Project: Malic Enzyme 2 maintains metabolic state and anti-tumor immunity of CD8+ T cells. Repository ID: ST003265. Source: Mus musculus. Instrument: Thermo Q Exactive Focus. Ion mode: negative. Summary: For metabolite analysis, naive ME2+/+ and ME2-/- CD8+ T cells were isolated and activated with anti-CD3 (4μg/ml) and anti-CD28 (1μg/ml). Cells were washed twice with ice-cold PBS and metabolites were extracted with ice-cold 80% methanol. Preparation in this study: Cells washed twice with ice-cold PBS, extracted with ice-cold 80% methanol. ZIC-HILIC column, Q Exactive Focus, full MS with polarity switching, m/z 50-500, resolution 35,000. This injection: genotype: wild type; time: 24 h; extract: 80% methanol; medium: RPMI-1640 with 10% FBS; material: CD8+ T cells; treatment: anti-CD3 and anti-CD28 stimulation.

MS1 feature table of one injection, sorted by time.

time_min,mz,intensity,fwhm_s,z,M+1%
11.53,114.936,1.5e6,8,1,4
11.53,75.009,1.4e6,11,-,-
11.53,219.008,3.4e5,45,-,-
11.53,264.947,2.6e5,63,-,-
11.53,275.032,2.1e5,9,-,-
11.53,210.039,2.0e5,7,-,-
11.55,227.202,1.5e6,330,-,-
11.55,187.010,7.0e5,23,-,-
11.55,118.993,1.6e5,49,-,-
11.55,266.019,1.6e5,23,-,-
11.55,300.010,1.4e5,31,-,-
11.56,179.056,2.0e6,30,-,-
11.56,222.135,1.9e5,8,-,-
11.58,176.984,2.0e5,4,-,-
11.59,115.040,6.6e5,25,-,-
11.59,132.057,2.3e5,14,-,-
11.59,91.030,1.8e5,4,-,-
11.59,217.011,1.6e5,19,-,-
11.59,158.911,1.5e5,91,-,-
11.59,82.030,1.3e5,7,-,-
11.61,191.104,2.1e5,22,-,-
11.62,126.003,9.9e5,7,-,-
11.62,181.015,1.8e5,5,-,-
11.64,311.975,2.1e5,25,-,-
11.65,181.072,1.5e6,19,-,-
11.65,269.965,2.5e5,15,-,-
11.65,192.052,1.4e5,5,-,-
11.67,79.957,5.2e5,22,-,-
11.67,304.071,2.8e5,9,-,-
11.67,239.986,1.4e5,15,-,-
11.67,288.014,1.4e5,27,-,-
11.68,271.004,1.8e6,10,1,5
11.68,125.007,2.4e5,23,-,-
11.68,181.966,2.3e5,28,-,-
11.68,249.022,1.8e5,8,-,-
11.70,114.936,1.5e6,11,-,-
11.70,206.011,1.2e6,27,1,5
11.70,114.056,7.6e5,12,-,-
11.70,73.030,5.3e5,40,-,-
11.70,176.984,3.5e5,7,-,-
11.70,376.969,3.1e5,10,-,-
11.70,418.002,2.4e5,7,-,-
11.70,164.000,2.2e5,13,-,-
11.70,564.999,1.8e5,5,-,-
11.70,310.997,1.7e5,8,-,-
11.70,416.962,1.4e5,11,-,-
11.71,105.020,3.7e5,6,-,-
11.71,116.036,2.0e5,5,-,-
11.71,335.937,1.4e5,11,-,-
11.71,201.114,1.3e5,7,-,-
11.74,287.053,1.3e6,5,1,10
11.74,111.020,8.0e5,5,-,-
11.77,71.014,9.5e5,5,-,-
11.77,116.929,5.8e5,14,-,-
11.77,161.046,5.0e5,11,-,-
11.77,198.075,3.9e5,11,1,10
11.77,143.035,3.1e5,12,-,-
11.77,134.895,1.8e5,11,-,-
11.79,119.035,8.5e5,19,-,-
11.79,194.906,1.8e5,9,-,-
11.80,113.025,1.2e6,15,-,-
11.80,176.984,4.1e5,7,-,-
11.80,146.961,1.3e5,9,-,-
11.82,79.957,2.2e5,4,-,-
11.83,94.981,2.0e6,23,-,-
11.83,171.139,8.7e5,21,-,-
11.83,165.020,2.4e5,17,-,-
11.85,202.988,1.2e6,37,1,7
11.85,121.030,8.9e5,13,-,-
11.85,327.027,1.5e5,13,-,-
11.86,127.001,1.5e6,5,-,-
11.86,114.936,1.4e6,4,-,-
11.86,114.056,1.3e6,11,-,-
11.88,176.984,3.6e5,9,-,-
11.88,141.021,1.4e5,16,-,-
11.94,227.068,1.8e5,8,-,-
11.96,94.981,2.0e6,5,-,-
11.96,119.017,1.4e6,40,-,-
11.97,106.041,1.7e6,5,-,-
11.97,306.041,1.2e6,6,1,7
11.97,161.046,9.4e5,12,-,-
11.97,112.986,8.2e5,25,-,-
11.97,217.049,3.7e5,31,1,9
11.97,153.017,2.8e5,15,-,-
11.97,109.041,2.4e5,13,-,-
11.97,328.023,1.9e5,6,-,-
11.99,114.056,1.8e6,6,-,-
11.99,135.030,1.5e6,6,1,6
11.99,127.001,1.4e6,6,-,-
11.99,75.009,5.4e5,73,-,-
11.99,202.027,3.3e5,21,-,-
12.00,453.104,2.8e5,5,2,37
12.02,167.021,1.6e6,6,1,6
12.02,114.936,1.5e6,10,-,-
12.02,223.020,4.1e5,47,-,-
12.02,244.068,1.3e5,23,-,-
12.03,94.981,2.1e6,8,-,-
12.05,176.984,3.5e5,8,-,-
12.05,72.993,3.4e5,49,-,-
12.06,187.098,4.5e5,6,-,-
